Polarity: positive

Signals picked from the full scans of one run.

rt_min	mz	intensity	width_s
17.22	510.490	6.3e1	5
17.22	633.602	6.0e1	9
17.22	563.519	4.9e1	6
17.22	612.614	4.8e1	6
17.22	514.517	2.6e1	5
17.22	486.488	2.3e1	8
17.22	500.494	2.2e1	3
17.22	197.971	1.5e1	4
17.23	702.849	6.2e1	12
17.23	690.663	6.1e1	5
17.23	591.553	5.6e1	21
17.23	838.814	4.3e1	6
17.23	498.485	3.9e1	8
17.23	339.340	1.6e1	3
17.23	464.419	1.5e1	4
17.23	505.440	1.4e1	3
17.23	399.306	5.0e1	5
17.23	569.576	4.4e1	5
17.23	961.544	3.9e1	3
17.23	902.696	2.3e1	4
17.23	243.936	2.2e1	11
17.24	614.555	6.4e1	2
17.24	494.459	4.4e1	7
17.24	570.471	4.2e1	7
17.24	598.618	3.0e1	7
17.24	933.519	2.8e1	4
17.24	691.675	2.5e1	5
17.24	1006.745	2.0e1	5
17.25	520.477	5.4e1	12
17.25	553.535	5.2e1	6
17.25	572.497	4.2e1	4
17.25	496.483	4.2e1	6
17.25	700.663	3.9e1	5
17.25	612.528	3.4e1	6
17.25	741.844	2.4e1	6
17.25	693.709	2.3e1	2
17.25	719.671	2.2e1	4
17.26	1347.866	6.1e1	4
17.26	546.490	5.0e1	5
17.26	509.468	2.2e1	3
17.27	777.520	4.0e1	5
17.27	687.643	3.5e1	7
17.27	673.882	2.8e1	7
17.27	877.833	1.8e1	6
17.27	401.286	1.1e1	5
17.28	753.413	5.5e1	3
17.28	146.979	5.1e1	5
17.28	649.636	5.0e1	5
17.28	570.577	4.0e1	4
17.28	603.547	3.5e1	6
17.28	819.519	2.2e1	5
17.28	1103.732	1.5e1	4
17.28	977.768	1.1e1	5
17.28	678.669	5.8e1	3
17.28	637.630	5.5e1	6
17.28	487.354	5.0e1	5
17.28	656.602	4.6e1	5
17.28	670.627	4.3e1	8
17.28	802.777	3.1e1	5
17.28	542.558	2.8e1	6
17.28	961.518	2.3e1	3
17.28	243.940	2.2e1	5
17.28	1085.762	2.1e1	4
17.29	443.328	4.8e1	8
17.29	549.500	4.5e1	9
17.29	730.687	2.4e1	5
17.29	1075.710	1.8e1	4
17.29	515.901	1.3e1	5
17.30	609.596	6.1e1	9
17.30	731.713	1.9e1	2
17.31	628.570	5.3e1	16
17.31	663.652	4.2e1	8
17.31	684.640	3.9e1	4
17.31	1084.766	3.3e1	4
17.31	730.721	2.9e1	4
17.31	326.872	2.3e1	7
17.32	716.698	4.1e1	3
17.32	661.635	4.0e1	8
17.32	698.649	4.0e1	7
17.32	518.463	3.2e1	10
17.33	658.600	5.9e1	4
17.33	651.647	4.5e1	6
17.33	640.573	3.5e1	4
17.33	441.300	2.5e1	4
17.33	657.592	2.5e1	5
17.34	469.921	4.6e1	12
17.34	654.583	3.2e1	4
17.34	718.696	2.8e1	4
17.34	653.675	2.4e1	3
17.34	393.294	2.3e1	8
17.34	637.640	5.2e1	10
17.34	563.517	4.4e1	6
17.34	572.509	4.2e1	6
17.34	617.565	4.0e1	4
17.34	645.606	3.4e1	5
17.34	186.147	1.9e1	5
17.35	607.580	6.2e1	12
17.35	838.826	4.7e1	9
17.35	537.502	4.4e1	7
17.35	625.629	3.9e1	4
17.35	484.485	2.8e1	6
17.35	533.471	2.8e1	9
17.35	401.937	2.4e1	6
17.35	719.706	2.2e1	5
17.35	731.700	2.1e1	4
17.35	143.066	2.1e1	15
17.35	853.443	2.0e1	4
17.35	583.861	1.5e1	5
17.36	678.679	6.4e1	7
17.36	623.612	6.4e1	11
17.36	551.520	5.1e1	7
17.36	535.481	4.2e1	5
17.36	558.483	3.4e1	6
17.36	492.445	2.9e1	4
17.36	103.955	2.6e1	9
17.36	481.453	1.4e1	5
17.36	782.704	1.3e1	7
17.37	609.607	5.5e1	8
17.37	115.082	5.3e1	4
17.37	532.479	4.3e1	3
17.37	589.538	4.2e1	4
17.37	601.529	3.7e1	6
17.37	556.571	3.3e1	4
17.37	812.799	1.4e1	6
17.38	413.266	5.9e1	10
17.38	623.622	5.7e1	8
17.38	695.489	3.7e1	5
17.38	509.474	2.0e1	4
17.39	593.570	6.3e1	14
17.39	672.636	5.5e1	6
17.39	577.540	5.4e1	8
17.39	661.625	4.7e1	8
17.39	708.707	3.8e1	3
17.39	525.512	3.2e1	4
17.39	444.337	1.3e1	3
17.39	549.503	4.9e1	13
17.39	702.673	4.8e1	9
17.39	487.362	4.6e1	5
17.39	535.490	3.4e1	5
17.39	482.460	3.1e1	6
17.39	598.518	3.0e1	6
17.39	713.657	2.0e1	5
17.39	378.333	1.9e1	4
17.39	107.963	1.8e1	4
17.40	595.584	6.3e1	8
17.40	635.616	6.2e1	13
17.40	629.559	4.4e1	3
17.40	561.505	4.1e1	11
17.40	640.572	3.9e1	5
17.40	406.320	3.3e1	6
17.40	615.560	3.3e1	6
17.40	728.686	2.9e1	7
17.40	355.273	2.4e1	6
17.40	742.479	1.7e1	3
17.41	498.889	6.3e1	4
17.41	567.556	5.5e1	17
17.41	645.599	3.9e1	4
17.41	530.455	2.4e1	9
17.41	186.145	1.9e1	4
17.41	450.390	1.7e1	5
17.41	491.424	1.6e1	3
17.42	605.880	3.0e1	13
17.42	940.574	2.8e1	11
17.42	756.710	1.2e1	6
17.43	605.571	4.8e1	3
17.43	631.578	4.8e1	4
17.43	617.575	4.0e1	6
17.44	688.668	6.3e1	8
17.44	670.614	4.1e1	13
17.44	689.648	3.8e1	7
17.44	484.476	3.2e1	5
17.44	480.443	3.2e1	5
17.44	766.717	1.1e1	4
17.44	642.577	4.9e1	6
17.44	572.511	4.5e1	12
17.44	704.687	4.4e1	10
17.44	487.352	2.9e1	6
17.44	401.933	2.9e1	4
17.44	726.670	2.9e1	4
17.44	718.720	2.3e1	4
17.45	560.503	6.3e1	16
17.45	619.590	5.9e1	18
17.45	510.493	5.8e1	8
17.45	637.629	5.4e1	9
17.45	539.521	4.3e1	6
17.45	587.513	2.8e1	9
17.45	492.451	2.5e1	8
17.45	507.459	1.9e1	4
17.46	656.603	5.2e1	13
17.46	677.658	4.3e1	3
17.46	575.529	3.6e1	8
17.47	583.590	6.0e1	7
17.47	649.626	5.8e1	23
17.47	882.465	4.4e1	3
17.47	684.623	4.3e1	10
17.47	679.678	3.7e1	6
17.47	840.451	3.6e1	2
17.47	1138.431	2.9e1	3
17.47	493.438	2.2e1	4
17.48	694.479	6.0e1	5
